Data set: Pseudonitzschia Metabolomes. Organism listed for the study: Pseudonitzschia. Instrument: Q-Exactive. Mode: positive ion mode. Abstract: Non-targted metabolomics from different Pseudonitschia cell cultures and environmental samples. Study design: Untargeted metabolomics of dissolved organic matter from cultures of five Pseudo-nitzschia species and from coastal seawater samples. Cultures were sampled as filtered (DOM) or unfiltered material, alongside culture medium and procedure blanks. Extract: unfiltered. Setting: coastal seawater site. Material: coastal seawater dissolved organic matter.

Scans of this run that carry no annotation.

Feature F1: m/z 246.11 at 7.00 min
#m/z	相対強度 %
154.9953	12
157.0111	7
158.9899	5
173.0059	100
174.9854	7
196.0217	4
223.0932	4
241.1049	42
246.1102	4

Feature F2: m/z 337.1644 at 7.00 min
#m/z	相対強度 %
107.0856	24
109.0650	24
145.1013	22
149.0965	20
171.1169	22
231.1388	24
259.1332	30
273.1488	34
277.1435	25
291.1593	29
301.1429	28
305.1367	25
319.1544	47
337.1630	100

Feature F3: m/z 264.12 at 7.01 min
#m/z	相対強度 %
154.9953	5
173.0060	37
178.9713	13
222.9614	100
223.0944	4
235.9930	4
240.9718	24
241.1049	31
264.1208	16

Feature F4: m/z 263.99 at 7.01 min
#m/z	相対強度 %
154.9953	5
173.0059	37
178.9714	13
194.9663	3
222.9614	100
223.0947	3
235.9929	5
240.9718	24
241.1049	32
254.0031	3

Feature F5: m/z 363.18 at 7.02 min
#m/z	相対強度 %
109.0652	16
119.0854	20
125.0212	40
130.0082	17
148.0188	27
159.1167	16
243.1377	16
281.1548	17
285.1488	18
299.1641	26
317.1752	27
327.1593	21
345.1703	36
363.1799	100

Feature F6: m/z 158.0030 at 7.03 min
#m/z	相対強度 %
78.9971	11
97.0076	45
106.9918	49
125.0024	100

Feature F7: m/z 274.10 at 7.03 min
#m/z	相対強度 %
154.9949	4
166.9953	89
168.9746	13
173.0059	27
174.9852	3
182.9902	100
251.0891	77

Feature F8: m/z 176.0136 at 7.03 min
#m/z	相対強度 %
78.9972	4
97.0077	26
106.9920	38
125.0026	100
148.0186	9
158.0030	23
166.0292	8
176.0135	16

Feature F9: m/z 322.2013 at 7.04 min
#m/z	相対強度 %
121.0650	15
124.0760	7
138.0919	4
148.0185	3
220.1333	6
222.1490	3
281.1126	3
286.1792	4
287.1645	2
304.1598	2
304.1906	26
305.1375	3
305.1744	4
322.2018	100

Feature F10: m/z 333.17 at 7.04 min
#m/z	相対強度 %
107.0859	12
119.0854	13
133.1015	14
157.1012	14
159.1168	15
171.1172	13
227.1432	12
241.1590	11
269.1542	25
273.1494	14
287.1642	50
315.1590	37
315.1964	13
333.1691	100

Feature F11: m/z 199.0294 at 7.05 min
#m/z	相対強度 %
78.9972	4
97.0076	19
106.9919	43
125.0025	100
148.0185	3
158.0029	46
176.0134	27

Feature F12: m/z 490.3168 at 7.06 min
#m/z	相対強度 %
81.0700	2
93.0700	3
95.0859	3
107.0856	2
109.0649	3
110.0966	71
119.0855	3
125.0601	3
135.0811	3
169.1011	2
416.3179	10
454.2968	3
472.3059	39
490.3180	100

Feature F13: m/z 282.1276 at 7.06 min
#m/z	相対強度 %
180.0267	8
196.0220	5
212.9322	8
222.9604	10
227.0592	7
235.9930	8
245.0703	5
254.0030	7
259.0855	26
259.1124	10
264.1205	25
265.1426	7
277.0960	9
277.1225	100

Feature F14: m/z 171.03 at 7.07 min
#m/z	相対強度 %
78.9973	9
97.0077	76
102.0130	3
120.0237	46
130.0080	57
148.0186	100

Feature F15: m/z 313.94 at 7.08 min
#m/z	相対強度 %
107.0856	8
167.1068	9
193.1223	6
241.0656	37
251.1637	21
259.0756	7
263.1064	7
269.1747	28
273.0910	72
280.9102	7
291.1017	34
295.9328	23
298.9203	100
313.9434	61

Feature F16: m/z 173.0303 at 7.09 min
#m/z	相対強度 %
99.0033	12
122.0193	66
132.0036	21
150.0142	100
173.0302	4

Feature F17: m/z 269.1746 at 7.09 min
#m/z	相対強度 %
97.0649	51
107.0856	52
109.0649	31
125.0599	23
125.0963	32
142.0990	67
149.0963	25
167.1069	97
193.1224	39
209.1536	26
222.9615	18
233.1542	20
251.1644	100
269.1754	27

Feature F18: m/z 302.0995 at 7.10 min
#m/z	相対強度 %
166.9954	4
176.9796	5
182.9902	73
184.9694	4
194.9902	64
253.1440	3
261.0725	4
279.0838	100
285.1337	3
302.0998	5

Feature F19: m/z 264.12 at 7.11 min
#m/z	相対強度 %
154.9952	5
173.0059	38
178.9713	13
194.9662	3
222.9614	100
223.0944	4
235.9928	5
240.9718	22
241.1049	33
246.1097	3
264.1208	17

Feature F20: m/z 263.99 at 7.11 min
#m/z	相対強度 %
154.9951	5
173.0059	39
178.9714	14
222.9614	100
223.0943	3
235.9930	4
240.9718	24
241.1049	31
246.1099	3

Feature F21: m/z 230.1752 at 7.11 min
#m/z	相対強度 %
85.0650	5
88.1122	17
111.0442	6
115.0754	3
170.1541	79
195.1382	3
198.1490	100
230.1738	5

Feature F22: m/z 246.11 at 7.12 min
#m/z	相対強度 %
154.9952	12
157.0110	7
158.9902	5
173.0059	100
174.9852	7
223.0939	5
241.1050	41
246.1098	4

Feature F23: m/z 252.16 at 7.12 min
#m/z	相対強度 %
84.9595	5
95.0853	7
178.9716	11
179.9742	11
192.1111	15
192.1376	3
210.9516	11
222.9615	20
223.9649	46
228.9192	8
228.9600	8
241.9743	9
246.9295	6
252.1567	100

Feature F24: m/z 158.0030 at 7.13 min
#m/z	相対強度 %
78.9971	10
97.0075	46
106.9918	49
125.0024	100

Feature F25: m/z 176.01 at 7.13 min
#m/z	相対強度 %
78.9972	5
97.0077	26
106.9920	38
125.0026	100
148.0186	9
158.0030	22
166.0292	8
176.0135	16

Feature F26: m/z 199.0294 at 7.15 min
#m/z	相対強度 %
78.9972	4
97.0077	18
106.9920	43
125.0025	100
148.0186	4
158.0030	45
176.0135	27

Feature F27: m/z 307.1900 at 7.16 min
#m/z	相対強度 %
109.0649	29
133.1013	31
145.1014	51
151.0757	100
159.1173	27
187.1121	38
189.1277	36
207.1382	43
233.1176	40
247.1693	35
261.1847	30
271.1695	29
289.1801	82
307.1901	73

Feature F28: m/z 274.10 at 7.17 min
#m/z	相対強度 %
85.0650	4
154.9954	3
166.9954	93
168.9747	13
173.0060	27
174.9856	3
182.9904	100
251.0893	84

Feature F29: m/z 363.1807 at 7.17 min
#m/z	相対強度 %
109.0653	12
119.0859	16
157.1015	12
187.1119	11
271.1070	12
271.1701	14
281.1537	12
285.1487	15
299.1646	27
303.1597	19
317.1758	19
327.1590	27
345.1705	38
363.1797	100

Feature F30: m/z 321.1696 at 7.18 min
#m/z	相対強度 %
109.0651	11
119.0856	15
133.1015	10
145.1015	11
173.0964	9
215.1439	11
233.1526	14
243.1389	10
257.1538	16
261.1480	10
275.1640	13
285.1483	12
303.1592	31
321.1685	100

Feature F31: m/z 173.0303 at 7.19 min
#m/z	相対強度 %
99.0033	12
122.0193	67
132.0036	22
150.0143	100
173.0303	4

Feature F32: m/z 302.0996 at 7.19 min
#m/z	相対強度 %
166.9955	4
176.9798	5
182.9904	62
194.9904	58
279.0840	100
302.1006	4

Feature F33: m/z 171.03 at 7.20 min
#m/z	相対強度 %
78.9973	9
97.0077	77
102.0131	3
120.0237	47
130.0081	57
148.0187	100

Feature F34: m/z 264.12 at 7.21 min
#m/z	相対強度 %
154.9953	5
173.0060	42
178.9714	14
194.9665	3
222.9615	100
223.0946	4
235.9929	4
240.9718	24
241.1049	35
246.1097	3
264.1207	18

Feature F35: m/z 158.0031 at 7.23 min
#m/z	相対強度 %
78.9972	10
97.0076	45
106.9919	49
125.0025	100

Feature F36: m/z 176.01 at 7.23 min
#m/z	相対強度 %
78.9972	4
97.0077	25
106.9920	38
125.0026	100
130.0080	3
148.0186	9
158.0031	23
166.0292	8
176.0136	16

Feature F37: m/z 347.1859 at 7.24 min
#m/z	相対強度 %
81.0703	16
119.0857	22
133.1014	17
157.1020	18
171.1153	18
241.1230	17
269.1537	18
283.1688	25
287.1643	18
301.1433	20
301.1798	22
311.1647	27
329.1751	45
347.1857	100

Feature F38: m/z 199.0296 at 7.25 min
#m/z	相対強度 %
78.9972	4
97.0077	19
106.9920	44
125.0026	100
148.0186	3
158.0030	45
176.0135	27

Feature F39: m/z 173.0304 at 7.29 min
#m/z	相対強度 %
99.0033	12
122.0193	66
132.0036	22
150.0143	100
173.0302	4

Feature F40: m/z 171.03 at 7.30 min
#m/z	相対強度 %
78.9973	11
97.0077	77
102.0131	3
120.0237	46
130.0081	57
148.0186	100

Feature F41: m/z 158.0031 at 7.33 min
#m/z	相対強度 %
78.9972	11
97.0076	44
106.9919	49
125.0025	100

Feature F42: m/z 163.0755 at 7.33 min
#m/z	相対強度 %
95.0493	4
105.0337	100
107.0856	4
121.1013	4
122.0194	7
138.0343	6
139.9847	4
140.0300	70
163.0755	31

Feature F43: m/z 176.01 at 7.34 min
#m/z	相対強度 %
78.9972	4
97.0077	25
106.9920	38
125.0026	100
130.0080	3
148.0186	9
158.0031	23
166.0293	9
176.0136	16

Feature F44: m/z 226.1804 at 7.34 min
#m/z	相対強度 %
81.0702	27
83.0858	26
93.0700	12
95.0857	23
97.1013	17
107.0857	21
121.1013	18
124.1123	9
163.1484	37
173.1328	10
180.1749	81
181.1590	12
198.1855	10
226.1806	100

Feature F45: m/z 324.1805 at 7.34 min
#m/z	相対強度 %
94.0653	16
122.0602	100
135.0807	3
136.0759	14
143.1069	9
162.0916	6
164.0708	10
185.1177	3
190.0865	22
232.1336	16
243.0609	4
274.1439	14
292.1543	28

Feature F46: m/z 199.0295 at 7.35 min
#m/z	相対強度 %
78.9972	4
97.0077	19
106.9920	44
125.0025	100
148.0186	4
158.0030	46
176.0135	28

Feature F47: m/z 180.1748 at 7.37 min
#m/z	相対強度 %
95.0493	4
97.9915	13
105.0337	56
116.0023	14
133.0174	10
134.1048	5
151.0281	9
156.9871	98
174.9852	100
174.9981	13
180.1749	14

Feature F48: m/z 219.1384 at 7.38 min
#m/z	相対強度 %
119.0860	10
131.0858	21
133.1014	36
135.1169	13
145.1015	18
157.1015	10
159.0809	17
159.1172	45
173.0965	14
173.1328	39
177.1278	61
191.1068	11
201.1277	27
219.1385	100

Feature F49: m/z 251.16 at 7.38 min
#m/z	相対強度 %
173.1328	7
177.1275	3
178.9715	30
194.9664	5
219.1384	15
222.9615	100
240.9719	25

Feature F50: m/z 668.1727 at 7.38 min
#m/z	相対強度 %
147.1049	6
176.1072	5
185.1203	5
198.1279	8
212.1436	9
214.1597	29
256.1698	29
310.2171	5
410.2334	4
436.2485	13
452.2448	21
540.2580	8
580.1556	7
668.1730	100

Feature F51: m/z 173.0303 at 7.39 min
#m/z	相対強度 %
99.0033	12
122.0193	65
132.0036	22
150.0143	100
173.0302	4

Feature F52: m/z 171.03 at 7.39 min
#m/z	相対強度 %
78.9973	10
97.0077	76
102.0131	3
120.0237	46
130.0081	60
148.0187	100

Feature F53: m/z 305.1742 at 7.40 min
#m/z	相対強度 %
159.1174	7
173.0965	100
195.1019	8
201.1277	20
205.1229	7
227.1435	10
229.1230	15
245.1541	30
247.1332	11
259.1697	9
269.1542	6
287.1640	18
299.9512	13
305.1740	30

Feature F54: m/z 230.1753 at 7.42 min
#m/z	相対強度 %
81.0702	4
93.0701	5
95.0857	3
97.0650	6
107.0856	6
135.1170	29
145.1015	3
152.1436	16
153.1277	19
163.1121	6
170.1542	7
180.1386	5
198.1491	100

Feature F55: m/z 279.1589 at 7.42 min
#m/z	相対強度 %
107.0856	11
119.0857	11
145.1011	11
153.0550	19
159.1178	13
173.1326	10
201.1272	10
205.1223	10
219.1382	13
233.1535	10
237.1485	15
247.1336	13
261.1486	22
279.1588	100

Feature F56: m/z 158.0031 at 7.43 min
#m/z	相対強度 %
78.9972	11
97.0076	45
106.9919	49
125.0024	100

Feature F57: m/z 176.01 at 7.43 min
#m/z	相対強度 %
78.9973	5
97.0077	26
106.9920	37
125.0026	100
148.0186	10
158.0031	23
166.0293	9
176.0136	16

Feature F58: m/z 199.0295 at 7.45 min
#m/z	相対強度 %
78.9972	4
97.0076	19
106.9919	44
125.0025	100
148.0185	4
158.0030	47
176.0135	28

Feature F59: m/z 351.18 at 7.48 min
#m/z	相対強度 %
81.0702	25
107.0855	38
109.0647	36
119.0856	29
121.1013	41
123.0808	38
145.1014	27
151.0758	42
159.1173	38
163.1117	28
287.1647	41
315.1589	30
333.1698	54
351.1793	100

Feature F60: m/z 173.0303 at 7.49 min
#m/z	相対強度 %
99.0033	12
122.0192	68
132.0036	22
150.0142	100
173.0302	4
